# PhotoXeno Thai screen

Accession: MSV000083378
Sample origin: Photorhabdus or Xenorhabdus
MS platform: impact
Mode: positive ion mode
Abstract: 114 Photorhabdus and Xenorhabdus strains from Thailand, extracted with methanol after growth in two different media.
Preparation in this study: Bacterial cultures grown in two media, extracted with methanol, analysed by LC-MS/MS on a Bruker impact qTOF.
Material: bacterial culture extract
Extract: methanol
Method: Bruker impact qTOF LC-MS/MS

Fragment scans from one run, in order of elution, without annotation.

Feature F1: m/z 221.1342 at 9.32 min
191.085 100
192.093 51
118.946 47
134.955 26
149.022 25
190.077 24
165.090 16
147.067 16
162.948 16
121.005 14
146.063 14
115.053 14
112.026 12
158.114 11
205.098 11
116.966 10
121.037 10
152.970 10
199.063 10
168.081 9
131.074 9
139.122 9
166.030 9
102.931 9
141.069 9
107.073 8
113.969 8
129.070 8
134.976 8
144.077 8
154.965 8
166.073 8
180.083 8
123.003 8
157.015 8
219.075 8

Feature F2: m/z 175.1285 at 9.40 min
128.062 100
101.003 67
115.052 48
127.052 43
155.060 38
137.107 31
129.067 26
154.033 26
103.051 24
128.115 24
116.061 19
134.956 19
117.070 18
159.040 17
107.070 16
111.042 15
120.060 15
124.077 15
138.951 15
116.976 14
128.143 14
143.046 14
130.064 13
131.929 13
133.059 13
149.026 12
154.908 12
157.889 12
98.008 12
133.087 12
160.987 12
102.046 11
97.020 11
115.013 11
119.957 11
143.075 10

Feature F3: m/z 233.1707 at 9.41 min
202.078 100
220.083 43
191.083 36
119.017 33
126.965 33
217.156 29
100.989 27
113.040 25
131.072 25
203.088 25
128.048 23
135.081 23
115.053 21
134.952 21
181.094 21
123.003 20
110.059 19
120.080 19
144.072 19
191.021 19
111.041 18
148.988 18
96.043 18
134.989 18
139.114 17
147.012 17
184.062 17
105.070 16
126.047 16
177.902 16
190.075 16
117.067 15
140.981 15
116.027 14
129.030 14
170.956 14

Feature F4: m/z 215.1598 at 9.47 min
191.087 100
98.058 37
192.093 32
103.052 24
146.058 20
190.078 18
153.069 17
155.062 17
165.071 17
202.077 17
212.148 16
115.055 16
142.061 15
135.043 13
116.065 13
116.965 12
130.009 12
154.075 12
166.053 12
105.018 11
188.072 11
119.046 11
103.086 11
108.016 11
170.915 11
175.910 11
184.073 11
167.079 10
195.119 10
97.966 10
134.964 10
131.931 9
131.115 9
190.921 9
205.098 9
96.932 9

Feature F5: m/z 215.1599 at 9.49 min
191.087 100
146.058 30
170.096 29
192.093 26
211.147 23
205.064 21
135.093 19
146.991 17
153.064 15
115.053 15
134.954 15
165.069 15
138.056 14
187.044 14
108.079 14
105.070 12
196.042 12
95.051 12
187.094 12
129.067 11
146.022 11
190.079 11
154.075 11
118.064 10
170.079 10
189.072 10
202.106 10
118.966 9
206.011 9
95.031 9
99.056 9
117.066 9
128.047 9
114.051 9
114.090 9
128.061 9

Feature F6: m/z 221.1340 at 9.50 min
191.085 100
192.092 43
165.068 25
134.954 24
146.059 23
117.025 14
147.117 14
149.024 14
115.055 12
189.067 12
121.063 12
127.051 12
102.926 11
139.076 10
143.052 9
190.075 8
117.068 8
105.032 8
132.955 8
129.067 7
207.027 7
107.046 7
136.039 7
177.165 7
102.951 7
123.118 7
132.079 7
136.933 7
166.072 6
101.949 6
106.076 6
116.057 6
120.079 6
130.063 6
138.014 6
154.952 6

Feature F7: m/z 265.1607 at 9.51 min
192.093 100
191.088 55
95.974 25
155.060 25
220.086 25
156.047 24
152.952 22
155.146 21
163.087 21
136.931 20
97.967 19
194.958 19
115.058 17
131.085 17
107.087 17
120.992 16
123.951 16
99.010 16
144.947 15
193.095 15
203.081 15
263.107 15
97.076 15
109.082 15
117.070 15
149.132 15
152.068 15
165.070 15
262.094 15
187.992 14
235.115 14
125.945 14
135.079 14
155.015 14
95.084 13
129.068 13

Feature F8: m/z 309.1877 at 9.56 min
118.072 100
136.974 65
117.068 40
105.032 31
154.939 22
115.053 19
154.985 17
129.070 17
131.085 16
134.956 16
155.084 16
306.208 16
137.921 15
147.114 14
287.212 14
127.030 14
247.908 14
252.268 14
162.038 13
176.988 13
132.086 13
254.210 13
102.004 13
175.045 12
191.008 12
119.084 11
204.990 11
116.984 11
192.959 11
95.083 11
130.979 11
132.983 11
166.076 11
168.955 11
170.940 11
172.047 11

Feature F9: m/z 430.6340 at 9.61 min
215.106 100
159.044 70
190.032 60
295.057 49
232.133 41
233.116 24
149.060 16
173.068 14
197.096 13
216.111 12
155.994 11
256.058 11
142.032 11
413.092 10
176.072 9
139.031 9
286.244 8
131.048 8
178.032 8
191.038 8
140.033 8
296.062 8
250.145 8
133.065 7
160.052 7
177.054 7
340.106 7
157.065 6
119.085 6
196.045 6
422.133 6
103.054 6
336.086 6
107.047 6
333.017 6
95.059 5

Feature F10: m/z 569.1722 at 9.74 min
133.085 100
102.066 71
124.080 59
146.093 34
177.112 32
147.080 25
117.090 21
183.081 21
119.084 17
144.076 14
155.086 14
166.090 13
168.107 10
99.079 9
188.103 9
115.075 8
134.089 8
131.069 7
199.124 7
221.139 6
157.123 6
111.071 4
190.120 4
232.131 3
178.116 3
254.143 3
148.082 3
107.047 3
113.058 3
210.113 3
191.767 2
120.089 2
279.818 2
184.085 2
393.212 2
159.102 2

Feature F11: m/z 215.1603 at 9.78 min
191.086 100
192.094 87
115.053 78
117.068 73
165.071 43
128.061 42
120.081 38
155.076 31
98.059 30
114.091 26
168.082 20
103.898 19
145.922 19
180.997 19
183.076 19
165.948 17
139.137 16
101.008 16
105.073 16
189.068 16
179.157 15
146.023 15
154.076 15
165.107 15
121.073 14
211.147 14
129.064 14
132.088 14
129.961 13
183.149 13
118.979 13
135.050 13
105.056 12
139.954 12
145.042 12
120.980 12

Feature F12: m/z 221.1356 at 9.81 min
191.085 100
192.090 25
105.068 17
95.048 15
128.061 14
146.059 14
117.069 14
134.954 10
103.052 9
130.076 9
96.068 8
143.082 8
115.055 8
165.068 7
171.120 7
162.945 6
207.033 6
114.984 6
178.077 6
129.068 5
190.077 5
126.966 5
117.916 5
119.082 5
116.967 5
118.040 5
193.092 5
140.950 5
153.068 5
104.059 4
118.062 4
152.978 4
155.087 4
174.090 4
118.082 4
123.972 4

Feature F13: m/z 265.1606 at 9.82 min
136.931 100
118.919 60
192.957 35
191.087 35
162.946 20
154.939 19
172.952 17
210.969 15
203.084 13
214.986 13
102.924 13
123.027 12
115.052 12
192.092 12
205.097 11
225.093 9
263.015 9
126.977 9
140.952 9
179.079 9
119.935 8
129.001 8
204.096 8
238.037 8
112.988 8
119.094 8
134.956 8
169.008 8
223.098 8
103.100 8
163.085 8
210.949 7
235.111 7
107.084 7
131.048 7
186.061 7

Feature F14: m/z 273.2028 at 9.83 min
260.130 100
95.083 93
180.080 63
105.069 56
214.993 54
148.959 52
193.133 51
170.911 47
124.999 46
215.214 44
145.101 43
171.919 43
105.035 42
183.933 42
181.085 36
256.120 35
129.051 34
269.181 34
133.030 33
220.100 33
193.998 31
214.953 31
98.058 30
198.976 30
259.097 30
118.985 29
174.010 29
215.939 29
261.135 29
262.136 29
123.111 27
125.018 27
177.036 27
181.215 27
109.100 25
121.103 25

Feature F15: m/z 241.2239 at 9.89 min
165.070 100
166.071 32
136.931 31
98.059 30
228.094 22
118.919 14
120.080 12
139.054 10
115.053 9
154.076 8
202.078 8
198.222 8
162.973 8
105.041 8
154.943 8
138.962 7
191.085 7
98.973 6
114.045 6
134.979 6
105.027 6
135.025 6
184.205 6
228.121 6
140.949 6
226.080 6
108.063 6
108.083 6
110.076 6
153.066 6
198.255 6
126.042 6
137.026 6
157.044 5
167.020 5
227.090 5

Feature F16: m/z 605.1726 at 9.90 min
183.080 100
133.085 98
155.085 67
102.066 66
124.080 48
177.112 39
146.094 21
184.084 16
117.090 15
144.076 11
115.075 9
156.089 9
166.089 9
99.079 7
168.107 7
221.137 7
199.125 7
188.102 6
131.070 5
153.069 5
134.089 5
265.164 4
164.095 4
252.100 4
157.122 3
108.085 3
111.071 3
165.071 3
113.059 3
175.132 3
232.132 2
157.085 2
175.097 2
287.147 2
275.162 2

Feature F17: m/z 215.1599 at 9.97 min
191.086 100
118.071 49
190.077 46
192.092 46
165.070 44
115.055 38
146.058 38
166.085 38
117.067 33
143.048 28
152.064 27
103.052 26
155.060 25
203.082 24
134.955 23
128.039 21
115.071 20
141.937 20
105.046 19
128.061 19
143.088 18
125.023 17
132.068 17
136.975 17
171.036 17
193.109 17
114.104 16
140.961 16
168.080 16
201.063 16
213.065 16
96.063 15
116.060 15
122.098 15
181.063 15
117.020 14

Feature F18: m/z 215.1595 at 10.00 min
191.085 100
98.060 37
153.064 33
192.092 26
189.068 24
103.051 24
190.075 21
138.127 18
115.052 17
178.921 16
128.061 15
111.065 15
127.053 13
154.073 13
203.098 13
105.036 12
107.080 12
166.095 12
129.069 11
141.919 11
135.027 11
125.036 11
131.077 11
95.082 10
136.061 10
146.057 10
149.103 10
212.141 10
119.957 9
128.010 9
157.891 9
107.046 9
107.067 9
213.066 9
114.092 8
122.986 8

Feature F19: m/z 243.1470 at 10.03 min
120.079 100
154.070 51
98.058 43
191.086 34
103.054 32
166.070 28
163.988 26
106.072 25
139.027 25
131.033 24
226.070 24
193.092 22
109.102 21
130.022 21
140.036 21
153.894 20
162.972 20
172.116 20
165.069 19
168.947 18
150.131 18
144.073 17
166.990 17
227.121 17
124.007 16
153.067 16
221.097 16
136.956 16
217.134 16
167.080 15
97.991 14
112.992 14
113.961 14
131.001 14
197.096 14
192.092 14

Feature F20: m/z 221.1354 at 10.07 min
191.086 100
192.090 85
165.071 49
134.955 34
190.083 21
189.070 20
129.945 20
95.083 19
110.032 18
100.076 17
138.078 16
163.074 16
164.942 16
120.920 15
124.119 15
135.027 15
131.964 15
118.924 14
127.931 14
129.927 14
146.094 14
160.928 14
100.943 13
146.058 13
115.071 13
191.146 13
102.914 12
153.021 12
202.076 12
117.074 12
141.067 12
147.009 12
162.945 12
164.099 12
166.073 12
217.104 12

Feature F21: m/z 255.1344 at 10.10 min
226.098 100
107.048 66
213.091 62
165.070 58
167.074 54
183.079 43
135.043 42
101.949 39
117.072 37
117.959 31
192.093 31
166.068 30
137.060 25
152.061 24
96.080 23
105.070 23
123.045 23
177.068 23
197.097 21
141.070 21
225.095 21
101.094 20
115.054 20
255.137 19
115.961 18
133.030 18
166.089 18
106.075 17
188.099 17
108.092 17
128.106 17
144.072 17
195.079 16
238.252 16
102.039 14
104.062 14

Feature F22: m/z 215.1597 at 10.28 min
191.084 100
192.091 35
154.075 31
100.072 29
189.070 22
138.098 21
134.954 19
129.069 19
142.041 19
146.059 19
143.083 18
121.914 16
131.089 15
105.033 14
171.094 13
182.073 13
117.068 13
150.032 12
170.913 12
169.084 12
148.037 12
120.080 11
166.071 11
167.995 11
201.075 11
95.047 10
166.914 10
99.062 10
122.012 10
134.977 10
165.989 10
173.042 10
99.080 9
113.029 9
143.939 9
98.055 9

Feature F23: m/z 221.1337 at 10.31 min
192.093 100
191.086 98
165.069 35
136.952 33
105.069 31
134.955 31
128.060 25
114.948 20
117.066 20
189.068 19
218.107 19
131.942 19
203.089 18
101.948 17
135.043 17
159.095 17
102.916 17
219.079 16
129.069 14
152.016 14
182.189 14
132.958 14
170.944 14
118.938 13
138.949 13
201.023 13
115.056 13
131.071 13
202.078 13
205.097 13
140.994 12
149.022 12
217.103 12
117.054 12
130.009 12
124.017 11

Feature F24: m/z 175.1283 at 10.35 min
128.062 100
129.069 45
117.067 38
115.055 27
106.066 20
127.077 19
129.947 19
121.089 17
118.071 17
129.086 17
110.094 16
155.057 16
108.077 15
138.963 15
121.028 15
131.101 15
97.993 14
110.060 14
111.039 14
120.080 14
107.046 13
159.081 13
151.053 12
149.117 12
162.103 12
116.058 11
100.077 10
140.933 10
173.098 10
125.101 8
133.092 8
119.047 7
135.094 7
102.996 6
129.979 6

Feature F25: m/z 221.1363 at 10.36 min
191.085 100
181.064 24
192.091 22
134.953 18
129.073 17
115.053 17
190.076 16
162.946 15
178.082 14
182.068 14
153.071 13
103.053 12
179.085 12
141.068 11
117.070 10
202.076 10
136.956 10
121.082 9
181.126 9
142.016 9
189.069 9
127.053 8
128.066 8
122.030 8
207.081 8
118.940 8
196.015 8
119.036 8
152.985 8
155.057 8
132.958 7
146.955 7
194.099 7
204.094 7
96.936 7
164.067 7

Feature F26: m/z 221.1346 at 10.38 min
191.086 100
178.077 38
192.095 33
165.067 32
153.070 29
204.094 29
193.095 27
146.057 26
189.071 25
100.074 21
115.052 21
179.089 20
141.066 19
102.916 19
147.064 19
104.909 18
202.079 18
103.052 17
181.067 17
103.003 16
117.066 16
130.016 16
182.074 16
110.096 16
111.042 16
116.054 16
128.061 16
164.958 15
218.122 15
118.063 14
162.949 14
178.141 14
154.082 14
159.069 14
163.006 14
168.033 14

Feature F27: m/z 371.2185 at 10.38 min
371.224 100
155.085 34
129.054 20
154.944 15
181.108 12
175.033 11
105.045 11
156.088 11
190.037 9
182.944 9
166.074 8
143.117 8
155.009 8
367.137 8
101.948 8
154.981 8
218.076 8
172.024 8
296.349 8
95.044 8
164.985 8
246.091 8
158.938 7
191.092 7
112.021 7
136.930 7
234.987 7
136.977 7
151.950 7
167.151 7
303.058 7
155.105 7
154.057 6
140.006 6
153.023 6
183.082 6

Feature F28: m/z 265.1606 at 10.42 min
192.093 100
220.087 68
203.084 45
198.067 40
147.050 37
180.908 35
123.001 32
118.920 31
228.936 31
191.085 30
226.068 27
97.100 25
162.044 25
216.997 25
195.094 25
220.023 25
131.003 24
135.113 24
142.980 22
140.104 21
141.001 21
148.969 21
133.030 21
135.043 21
146.117 21
155.083 21
175.914 21
219.144 21
97.968 20
107.973 20
114.065 20
124.094 20
143.003 20
152.069 20
202.074 20
203.949 20

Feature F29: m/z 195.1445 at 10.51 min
164.107 100
107.049 41
191.086 39
163.085 39
98.059 38
154.073 34
135.044 33
149.107 30
106.064 25
192.087 23
100.075 22
150.090 21
117.070 20
115.054 16
123.091 16
165.984 15
134.088 15
191.119 14
136.110 14
151.122 14
190.075 12
107.011 10
152.064 10
176.980 10
183.985 10
120.062 9
135.106 9
97.010 9
122.073 9
117.057 8
193.133 8
137.115 8
140.994 8
150.062 8
108.078 8
137.012 8

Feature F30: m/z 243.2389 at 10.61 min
186.222 100
154.072 29
187.225 16
105.068 15
128.061 15
103.052 12
129.067 10
143.085 10
117.071 9
115.055 9
122.092 7
141.069 7
141.086 7
98.060 6
116.063 6
120.081 6
142.077 6
144.089 6
155.083 6
157.102 6
118.920 6
154.096 6
110.030 5
99.116 5
166.969 5
95.084 5
113.078 5
202.076 5
154.156 5
162.976 5
176.922 5
240.146 4
168.061 4
104.060 4
106.898 4
130.082 4
